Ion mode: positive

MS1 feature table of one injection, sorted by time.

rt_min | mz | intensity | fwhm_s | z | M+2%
10.61 | 229.152 | 1.5e1 | 6 | - | -
10.61 | 1042.523 | 1.3e1 | 3 | - | -
10.62 | 286.126 | 2.2e1 | 6 | - | -
10.62 | 516.337 | 1.8e1 | 3 | - | -
10.62 | 263.248 | 9.1e0 | 4 | - | -
10.63 | 169.983 | 1.2e1 | 4 | - | -
10.63 | 145.934 | 9.4e0 | 6 | - | -
10.64 | 468.321 | 3.2e1 | 7 | - | -
10.64 | 115.969 | 2.7e1 | 18 | - | -
10.65 | 155.001 | 3.2e1 | 5 | - | -
10.65 | 113.017 | 1.3e1 | 8 | - | -
10.66 | 649.213 | 2.0e1 | 4 | - | -
10.66 | 243.887 | 1.1e1 | 4 | - | -
10.67 | 649.201 | 1.8e1 | 5 | - | -
10.67 | 102.095 | 1.6e1 | 10 | - | -
10.67 | 145.958 | 1.2e1 | 8 | - | -
10.68 | 140.993 | 1.6e1 | 4 | - | -
10.70 | 184.990 | 2.3e1 | 6 | - | -
10.70 | 201.013 | 2.2e1 | 7 | - | -
10.70 | 112.968 | 1.9e1 | 3 | - | -
10.71 | 130.973 | 2.7e1 | 8 | - | -
10.71 | 113.022 | 1.1e1 | 3 | - | -
10.71 | 275.206 | 5.8e1 | 7 | - | -
10.73 | 100.017 | 1.1e1 | 7 | - | -
10.75 | 110.021 | 4.1e1 | 28 | - | -
10.75 | 494.324 | 1.8e1 | 5 | - | -
10.76 | 452.254 | 1.8e1 | 3 | - | -
10.77 | 112.519 | 1.8e1 | 14 | - | -
10.77 | 100.012 | 1.1e1 | 6 | - | -
10.79 | 128.955 | 3.6e1 | 19 | - | -
10.79 | 158.011 | 1.4e1 | 4 | - | -
10.81 | 111.521 | 2.5e1 | 21 | - | -
10.82 | 201.014 | 2.4e1 | 10 | - | -
10.82 | 281.061 | 9.6e0 | 5 | - | -
10.83 | 112.968 | 1.8e1 | 5 | - | -
10.84 | 100.015 | 1.1e1 | 6 | - | -
10.85 | 130.012 | 1.0e1 | 6 | - | -
10.87 | 113.967 | 6.1e1 | 63 | - | -
10.87 | 139.994 | 3.3e1 | 6 | - | -
10.87 | 140.999 | 2.5e1 | 4 | - | -
10.87 | 115.971 | 2.4e1 | 8 | - | -
10.87 | 114.970 | 1.2e1 | 4 | - | -
10.88 | 283.230 | 9.3e0 | 3 | - | -
10.89 | 165.989 | 1.8e1 | 4 | - | -
10.90 | 111.523 | 1.8e1 | 5 | - | -
10.90 | 171.995 | 9.1e0 | 5 | - | -
10.90 | 185.994 | 9.1e0 | 4 | - | -
10.91 | 115.967 | 2.9e1 | 25 | - | -
10.93 | 154.994 | 2.3e1 | 4 | - | -
10.94 | 130.970 | 3.3e1 | 21 | - | -
10.95 | 184.991 | 3.1e1 | 21 | - | -
10.95 | 186.584 | 1.4e1 | 5 | - | -
10.96 | 259.213 | 2.0e1 | 4 | - | -
10.96 | 185.990 | 1.5e1 | 10 | - | -
10.97 | 349.155 | 1.5e1 | 3 | - | -
10.97 | 645.372 | 1.3e1 | 6 | - | -
10.98 | 348.146 | 4.1e1 | 5 | - | -
10.98 | 112.960 | 1.1e1 | 6 | - | -
10.98 | 101.074 | 9.1e0 | 5 | - | -
10.98 | 158.963 | 5.6e1 | 10 | - | -
10.98 | 351.154 | 4.4e1 | 7 | - | -
10.98 | 334.140 | 1.1e1 | 5 | - | -
10.98 | 317.217 | 9.1e0 | 4 | - | -
10.99 | 333.141 | 3.4e1 | 7 | - | -
10.99 | 187.586 | 1.1e1 | 7 | - | -
11.00 | 158.007 | 1.6e1 | 8 | - | -
11.00 | 100.010 | 1.3e1 | 3 | - | -
11.01 | 241.893 | 2.8e1 | 7 | - | -
11.02 | 102.093 | 1.4e1 | 8 | - | -
11.04 | 201.015 | 2.0e1 | 3 | - | -
11.04 | 101.509 | 9.1e0 | 10 | - | -
11.04 | 577.294 | 2.9e1 | 4 | - | -
11.05 | 139.990 | 3.6e1 | 15 | - | -
11.05 | 1016.530 | 1.6e1 | 4 | - | -
11.05 | 369.167 | 1.2e1 | 7 | - | -
11.06 | 165.992 | 1.2e1 | 3 | - | -
11.08 | 367.163 | 1.5e1 | 4 | - | -
11.09 | 696.430 | 2.8e1 | 5 | - | -
11.09 | 182.985 | 2.6e1 | 4 | - | -
11.10 | 100.510 | 4.6e1 | 25 | - | -
11.10 | 130.966 | 2.3e1 | 2 | - | -
11.10 | 732.309 | 2.1e1 | 7 | - | -
11.10 | 113.018 | 2.0e1 | 11 | - | -
11.10 | 145.962 | 1.2e1 | 6 | - | -
11.11 | 355.289 | 3.5e1 | 6 | - | -
11.11 | 186.965 | 3.0e1 | 4 | - | -
11.11 | 697.425 | 1.7e1 | 5 | - | -
11.12 | 141.002 | 1.6e1 | 3 | - | -
11.13 | 101.072 | 9.9e0 | 5 | - | -
11.14 | 494.333 | 1.6e1 | 4 | - | -
11.14 | 366.386 | 1.1e1 | 5 | - | -
11.16 | 231.218 | 9.1e0 | 3 | - | -
11.17 | 991.495 | 4.1e1 | 3 | 1 | -
11.17 | 229.053 | 2.7e1 | 6 | - | -
11.17 | 302.990 | 2.7e1 | 4 | - | -
11.17 | 186.959 | 2.4e1 | 5 | - | -
11.17 | 559.674 | 2.2e1 | 5 | - | -
11.17 | 564.189 | 1.3e1 | 5 | - | -
11.17 | 281.596 | 1.1e1 | 4 | - | -
11.17 | 557.188 | 1.1e1 | 5 | - | -
11.17 | 144.988 | 1.0e1 | 4 | - | -
11.18 | 335.262 | 5.5e1 | 5 | - | -
11.18 | 1065.436 | 4.3e1 | 6 | - | -
11.18 | 560.176 | 4.1e1 | 4 | - | -
11.18 | 533.226 | 3.7e1 | 4 | - | -
11.18 | 259.212 | 3.7e1 | 4 | - | -
11.18 | 991.526 | 3.5e1 | 5 | - | -
11.18 | 281.098 | 2.9e1 | 5 | - | -
11.18 | 1031.507 | 2.6e1 | 5 | - | -
11.18 | 550.323 | 2.2e1 | 3 | - | -
11.18 | 413.217 | 1.3e1 | 4 | - | -
11.18 | 556.177 | 1.2e1 | 4 | - | -
11.18 | 109.105 | 1.1e1 | 4 | - | -
11.19 | 467.133 | 4.7e1 | 6 | - | -
11.19 | 507.278 | 3.1e1 | 5 | - | -
11.19 | 302.983 | 2.2e1 | 5 | - | -
11.19 | 280.095 | 1.8e1 | 5 | - | -
11.19 | 533.716 | 1.7e1 | 4 | - | -
11.19 | 1031.484 | 1.6e1 | 5 | - | -
11.20 | 470.249 | 3.5e1 | 5 | - | -
11.20 | 489.250 | 2.6e1 | 3 | - | -
11.20 | 658.105 | 1.0e1 | 5 | - | -
11.20 | 113.021 | 9.1e0 | 3 | - | -
11.22 | 155.004 | 2.9e1 | 9 | - | -
11.22 | 531.214 | 1.2e1 | 7 | - | -
11.23 | 1024.584 | 2.6e1 | 4 | - | -
11.24 | 494.331 | 1.2e1 | 4 | - | -
11.25 | 534.221 | 3.3e1 | 7 | - | -
11.25 | 139.994 | 3.2e1 | 8 | - | -
11.25 | 278.633 | 2.6e1 | 4 | - | -
11.25 | 500.283 | 2.5e1 | 4 | - | -
11.25 | 130.969 | 2.2e1 | 3 | - | -
11.25 | 575.255 | 1.4e1 | 4 | - | -
11.25 | 548.816 | 1.3e1 | 2 | - | -
11.25 | 145.960 | 1.1e1 | 4 | - | -
11.26 | 526.272 | 1.9e1 | 4 | - | -
11.26 | 112.962 | 1.3e1 | 10 | - | -
11.27 | 154.999 | 2.8e1 | 6 | - | -
11.28 | 412.217 | 6.1e1 | 6 | - | -
11.28 | 158.962 | 4.1e1 | 5 | - | -
11.28 | 128.957 | 2.7e1 | 6 | - | -
11.28 | 278.626 | 2.5e1 | 3 | - | -
11.28 | 622.263 | 2.0e1 | 6 | - | -
11.29 | 287.634 | 5.4e1 | 5 | - | -
11.29 | 548.308 | 5.1e1 | 4 | - | -
11.29 | 546.804 | 3.7e1 | 5 | - | -
11.29 | 1039.675 | 3.2e1 | 5 | - | -
11.29 | 289.632 | 3.0e1 | 4 | - | -
11.29 | 287.137 | 2.1e1 | 4 | - | -
11.29 | 100.013 | 1.3e1 | 13 | - | -
11.29 | 624.249 | 1.2e1 | 3 | - | -
11.29 | 289.144 | 1.1e1 | 3 | - | -
11.30 | 288.637 | 4.4e1 | 5 | - | -
11.30 | 547.803 | 2.5e1 | 4 | - | -
11.30 | 334.174 | 2.4e1 | 4 | - | -
11.30 | 184.075 | 1.8e1 | 7 | - | -
11.31 | 241.888 | 1.9e1 | 7 | - | -
11.31 | 111.981 | 1.6e1 | 4 | - | -
11.31 | 546.355 | 5.4e1 | 4 | - | -
11.31 | 130.971 | 2.5e1 | 8 | - | -
11.31 | 440.284 | 1.3e1 | 4 | - | -
11.31 | 114.077 | 1.2e1 | 3 | - | -
11.32 | 568.241 | 5.3e1 | 7 | - | -
11.32 | 544.788 | 1.9e1 | 5 | - | -
11.32 | 582.268 | 1.4e1 | 4 | - | -
11.32 | 610.245 | 1.2e1 | 3 | - | -
11.34 | 571.245 | 2.2e1 | 7 | - | -
11.34 | 156.987 | 1.3e1 | 6 | - | -
11.35 | 617.243 | 2.3e1 | 7 | - | -
11.35 | 309.217 | 1.1e1 | 6 | - | -
11.36 | 601.268 | 4.5e1 | 4 | - | -
11.36 | 631.206 | 1.5e1 | 7 | - | -
11.36 | 542.787 | 1.0e1 | 3 | - | -
11.36 | 101.074 | 1.0e1 | 7 | - | -
11.37 | 286.125 | 2.5e1 | 3 | - | -
11.37 | 1149.508 | 2.2e1 | 4 | - | -
11.37 | 262.227 | 2.0e1 | 4 | - | -
11.37 | 102.092 | 1.8e1 | 10 | - | -
11.37 | 495.181 | 9.1e0 | 4 | - | -
11.37 | 560.386 | 6.0e1 | 7 | - | -
11.37 | 186.966 | 3.3e1 | 5 | - | -
11.37 | 111.524 | 2.7e1 | 8 | - | -
11.38 | 569.247 | 4.3e1 | 6 | - | -
11.38 | 543.285 | 3.7e1 | 5 | 2 | -
11.38 | 263.242 | 1.7e1 | 8 | - | -
11.39 | 575.213 | 1.5e1 | 5 | - | -
11.39 | 535.218 | 1.0e1 | 5 | - | -
11.41 | 454.181 | 9.1e0 | 4 | - | -
11.42 | 158.005 | 1.5e1 | 8 | - | -
11.42 | 504.287 | 1.2e1 | 4 | - | -
11.42 | 482.330 | 4.2e1 | 6 | - | -
11.43 | 143.965 | 2.6e1 | 9 | - | -
11.44 | 111.985 | 1.3e1 | 2 | - | -
11.44 | 379.316 | 1.1e1 | 5 | - | -
11.45 | 184.987 | 2.4e1 | 5 | - | -
11.45 | 577.236 | 1.9e1 | 4 | - | -
11.45 | 102.090 | 9.5e0 | 4 | - | -
11.46 | 243.889 | 1.6e1 | 4 | - | -
11.46 | 112.960 | 1.1e1 | 4 | - | -
11.48 | 241.888 | 2.7e1 | 4 | - | -
11.48 | 130.969 | 2.3e1 | 4 | - | -
11.49 | 619.271 | 2.5e1 | 3 | - | -
11.49 | 165.987 | 1.7e1 | 7 | - | -
11.50 | 460.287 | 3.2e1 | 7 | - | -
11.50 | 184.992 | 2.5e1 | 12 | - | -
11.51 | 288.636 | 2.2e1 | 7 | - | -
11.51 | 982.536 | 2.1e1 | 5 | - | -
11.51 | 258.886 | 1.0e1 | 5 | - | -
11.52 | 130.971 | 2.1e1 | 4 | - | -
11.52 | 471.152 | 1.8e1 | 7 | - | -
11.52 | 229.045 | 1.6e1 | 3 | - | -
11.53 | 1065.451 | 9.9e0 | 4 | - | -
11.53 | 1064.432 | 9.1e0 | 3 | - | -
11.53 | 505.261 | 4.7e1 | 6 | 1 | -
11.53 | 527.238 | 3.4e1 | 3 | - | -
11.53 | 259.213 | 3.4e1 | 5 | - | -
11.53 | 412.218 | 2.3e1 | 7 | - | -
11.53 | 1024.601 | 1.6e1 | 4 | - | -
11.53 | 240.099 | 1.4e1 | 5 | - | -
11.54 | 619.255 | 2.9e1 | 4 | - | -
11.54 | 490.264 | 2.5e1 | 4 | - | -
11.54 | 1026.607 | 1.6e1 | 4 | - | -
11.54 | 534.206 | 1.5e1 | 5 | - | -
11.54 | 281.094 | 1.3e1 | 5 | - | -
11.54 | 1012.528 | 1.1e1 | 3 | - | -
11.55 | 563.191 | 4.2e1 | 5 | - | -
11.55 | 540.767 | 1.8e1 | 4 | - | -
11.55 | 1014.560 | 1.5e1 | 4 | - | -
11.56 | 452.246 | 5.4e1 | 4 | - | -
11.56 | 561.398 | 2.9e1 | 3 | - | -
11.56 | 1013.531 | 2.8e1 | 3 | - | -
11.56 | 469.130 | 2.0e1 | 4 | - | -
11.56 | 309.217 | 1.8e1 | 6 | - | -
11.57 | 529.258 | 3.8e1 | 4 | - | -
11.57 | 571.241 | 2.2e1 | 3 | - | -
11.57 | 565.215 | 1.9e1 | 4 | - | -
11.58 | 300.984 | 2.1e1 | 5 | - | -
11.58 | 137.970 | 1.0e1 | 6 | - | -
11.59 | 1074.495 | 1.0e1 | 3 | - | -
11.59 | 533.353 | 3.7e1 | 7 | - | -
11.59 | 143.965 | 2.7e1 | 4 | - | -
11.59 | 113.017 | 1.7e1 | 13 | - | -
11.59 | 156.989 | 1.7e1 | 3 | - | -
11.59 | 405.261 | 1.5e1 | 4 | - | -
11.60 | 144.986 | 1.2e1 | 3 | - | -
11.61 | 497.317 | 4.6e1 | 6 | - | -
11.62 | 286.126 | 1.9e1 | 6 | - | -
11.62 | 159.967 | 1.3e1 | 10 | - | -
11.63 | 543.292 | 2.6e1 | 4 | - | -
11.63 | 406.185 | 1.7e1 | 6 | - | -
11.64 | 112.964 | 1.2e1 | 4 | - | -
11.64 | 111.983 | 1.3e1 | 5 | - | -
11.65 | 636.216 | 9.6e0 | 3 | - | -
11.66 | 130.968 | 2.1e1 | 5 | - | -
11.67 | 478.299 | 1.4e1 | 4 | - | -
11.68 | 145.954 | 2.0e1 | 2 | - | -
11.68 | 130.973 | 1.6e1 | 7 | - | -
11.68 | 185.994 | 1.0e1 | 3 | - | -
11.69 | 113.966 | 5.9e1 | 4 | - | -
11.69 | 520.348 | 2.6e1 | 3 | - | -
11.69 | 501.295 | 1.9e1 | 5 | - | -
11.70 | 243.888 | 1.5e1 | 5 | - | -
11.70 | 201.009 | 1.4e1 | 4 | - | -
11.70 | 258.893 | 1.1e1 | 4 | - | -
11.70 | 113.016 | 2.0e1 | 6 | - | -
11.70 | 329.266 | 1.3e1 | 5 | - | -
11.71 | 100.013 | 1.8e1 | 17 | - | -
11.71 | 158.012 | 1.2e1 | 5 | - | -
11.71 | 102.093 | 9.1e0 | 3 | - | -
11.72 | 241.890 | 2.5e1 | 13 | - | -
11.72 | 186.965 | 2.4e1 | 3 | - | -
11.72 | 144.990 | 1.0e1 | 3 | - | -
11.73 | 115.968 | 2.9e1 | 31 | - | -
11.75 | 619.288 | 3.3e1 | 6 | - | -
11.75 | 140.959 | 1.4e1 | 6 | - | -
11.75 | 353.180 | 1.4e1 | 3 | - | -
11.75 | 141.004 | 1.7e1 | 5 | - | -
11.75 | 125.973 | 1.1e1 | 5 | - | -
11.75 | 138.982 | 1.0e1 | 6 | - | -
11.76 | 619.299 | 3.4e1 | 5 | 1 | -
11.76 | 653.236 | 2.6e1 | 4 | - | -
11.78 | 158.965 | 5.4e1 | 42 | - | -
11.79 | 145.957 | 1.7e1 | 5 | - | -
11.79 | 223.994 | 1.1e1 | 7 | - | -
11.80 | 169.977 | 9.1e0 | 8 | - | -
11.80 | 182.977 | 3.9e1 | 9 | - | -
11.80 | 241.897 | 2.7e1 | 6 | - | -
11.80 | 128.959 | 2.4e1 | 5 | - | -
11.81 | 186.971 | 3.2e1 | 4 | - | -
11.81 | 353.166 | 1.3e1 | 4 | - | -
11.83 | 158.006 | 1.4e1 | 10 | - | -
11.83 | 101.511 | 1.0e1 | 7 | - | -
11.83 | 125.977 | 9.1e0 | 3 | - | -
11.85 | 117.968 | 1.0e1 | 4 | - | -
11.86 | 142.967 | 1.1e1 | 4 | - | -
11.88 | 140.997 | 2.6e1 | 4 | - | -
11.89 | 111.522 | 3.1e1 | 27 | - | -
11.89 | 497.356 | 2.4e1 | 4 | - | -
11.89 | 130.969 | 2.3e1 | 5 | - | -
11.89 | 165.993 | 1.4e1 | 4 | - | -
11.91 | 393.330 | 1.0e1 | 6 | - | -
11.91 | 145.958 | 1.5e1 | 4 | - | -
11.91 | 117.963 | 1.1e1 | 5 | - | -
11.94 | 102.091 | 1.0e1 | 8 | - | -
11.95 | 113.967 | 5.5e1 | 21 | - | -
11.95 | 128.954 | 2.0e1 | 7 | - | -
11.95 | 865.475 | 1.5e1 | 3 | - | -
11.95 | 201.018 | 1.1e1 | 5 | - | -
11.95 | 158.009 | 1.0e1 | 5 | - | -
11.95 | 243.217 | 1.0e1 | 5 | - | -
11.96 | 184.992 | 3.4e1 | 14 | - | -
11.96 | 491.148 | 1.9e1 | 4 | - | -
11.96 | 223.987 | 1.3e1 | 6 | - | -
11.97 | 507.279 | 4.1e1 | 7 | - | -
11.97 | 529.248 | 1.0e1 | 3 | - | -
11.97 | 455.215 | 2.3e1 | 4 | - | -
11.98 | 586.457 | 1.6e1 | 4 | - | -
11.98 | 560.181 | 1.0e1 | 5 | - | -
11.99 | 555.409 | 1.7e1 | 6 | - | -
12.00 | 322.299 | 2.7e1 | 5 | - | -
12.00 | 555.422 | 1.4e1 | 4 | - | -
12.00 | 503.380 | 1.3e1 | 6 | - | -
12.01 | 186.973 | 3.2e1 | 9 | - | -
12.01 | 542.433 | 2.8e1 | 6 | 1 | -
12.01 | 201.010 | 2.0e1 | 6 | - | -
12.01 | 277.221 | 1.2e1 | 4 | - | -
12.02 | 512.414 | 3.8e1 | 4 | - | -
12.02 | 130.970 | 2.1e1 | 8 | - | -
12.02 | 437.365 | 1.6e1 | 3 | - | -
12.02 | 545.402 | 1.1e1 | 5 | - | -
12.02 | 533.379 | 3.9e1 | 6 | - | -
12.02 | 101.013 | 9.1e0 | 4 | - | -
12.02 | 313.908 | 9.1e0 | 5 | - | -
12.03 | 397.343 | 5.9e1 | 7 | - | -
12.03 | 331.295 | 1.3e1 | 3 | - | -
12.04 | 446.325 | 5.0e1 | 6 | - | -
12.04 | 102.095 | 1.2e1 | 4 | - | -
12.06 | 367.338 | 3.1e1 | 7 | - | -
12.06 | 322.308 | 2.4e1 | 5 | - | -
12.06 | 292.256 | 2.4e1 | 3 | - | -
12.06 | 469.392 | 2.2e1 | 7 | - | -
12.07 | 337.293 | 2.7e1 | 5 | - | -
12.07 | 158.001 | 1.0e1 | 6 | - | -
12.08 | 358.275 | 5.0e1 | 6 | - | -
12.08 | 112.519 | 2.3e1 | 12 | - | -
12.08 | 381.338 | 3.7e1 | 6 | - | -
12.08 | 151.099 | 1.6e1 | 2 | - | -
12.09 | 393.325 | 3.3e1 | 3 | - | -
12.09 | 128.958 | 2.4e1 | 4 | - | -
12.09 | 140.961 | 1.4e1 | 3 | - | -
12.11 | 415.307 | 5.9e1 | 11 | 1 | -
12.12 | 415.311 | 5.7e1 | 12 | 1 | -
12.12 | 185.994 | 9.1e0 | 9 | - | -
12.13 | 349.301 | 5.5e1 | 14 | - | -
12.13 | 159.971 | 1.2e1 | 11 | - | -
12.13 | 125.968 | 1.0e1 | 16 | - | -
12.13 | 371.284 | 5.2e1 | 11 | - | -
12.13 | 349.306 | 4.6e1 | 6 | - | -
12.13 | 394.358 | 3.0e1 | 9 | - | -
12.13 | 459.340 | 2.9e1 | 6 | - | -
12.14 | 350.321 | 3.8e1 | 3 | - | -
12.14 | 243.885 | 1.6e1 | 7 | - | -
12.14 | 114.073 | 9.7e0 | 10 | - | -
12.15 | 393.330 | 3.1e1 | 6 | - | -
12.15 | 140.997 | 2.4e1 | 9 | - | -
12.15 | 620.438 | 1.6e1 | 7 | - | -
12.16 | 161.099 | 1.3e1 | 6 | - | -
12.16 | 102.093 | 1.3e1 | 3 | - | -
12.16 | 125.969 | 1.0e1 | 5 | - | -
12.16 | 101.510 | 1.0e1 | 4 | - | -
12.17 | 262.152 | 1.9e1 | 5 | - | -
12.17 | 156.999 | 1.2e1 | 3 | - | -
12.18 | 184.991 | 3.7e1 | 10 | - | -
12.18 | 297.156 | 2.3e1 | 5 | - | -
12.18 | 128.955 | 1.6e1 | 3 | - | -
12.19 | 305.280 | 2.6e1 | 6 | - | -
12.19 | 596.275 | 1.9e1 | 4 | - | -
12.19 | 276.639 | 1.6e1 | 5 | - | -
12.20 | 141.002 | 1.9e1 | 3 | - | -
12.20 | 458.358 | 1.3e1 | 3 | - | -
12.20 | 101.071 | 1.1e1 | 4 | - | -
12.21 | 414.321 | 1.4e1 | 5 | - | -
12.21 | 158.010 | 1.3e1 | 4 | - | -
12.21 | 600.269 | 9.2e0 | 3 | - | -
12.22 | 480.316 | 4.4e1 | 4 | - | -
12.22 | 337.292 | 1.9e1 | 4 | - | -
12.22 | 598.283 | 1.1e1 | 4 | - | -
12.23 | 471.338 | 1.6e1 | 5 | - | -
12.24 | 488.362 | 3.2e1 | 5 | - | -
12.24 | 112.522 | 2.3e1 | 4 | - | -
12.24 | 472.377 | 1.9e1 | 4 | - | -
12.24 | 153.965 | 1.4e1 | 4 | - | -
12.24 | 143.964 | 4.4e1 | 21 | - | -
12.24 | 241.889 | 2.9e1 | 6 | - | -
12.24 | 428.332 | 1.5e1 | 3 | - | -
12.25 | 277.224 | 2.7e1 | 5 | - | -
12.25 | 444.338 | 2.2e1 | 5 | - | -
12.25 | 245.889 | 9.1e0 | 5 | - | -
12.26 | 579.296 | 4.5e1 | 5 | 1 | -
12.26 | 335.261 | 3.2e1 | 5 | - | -
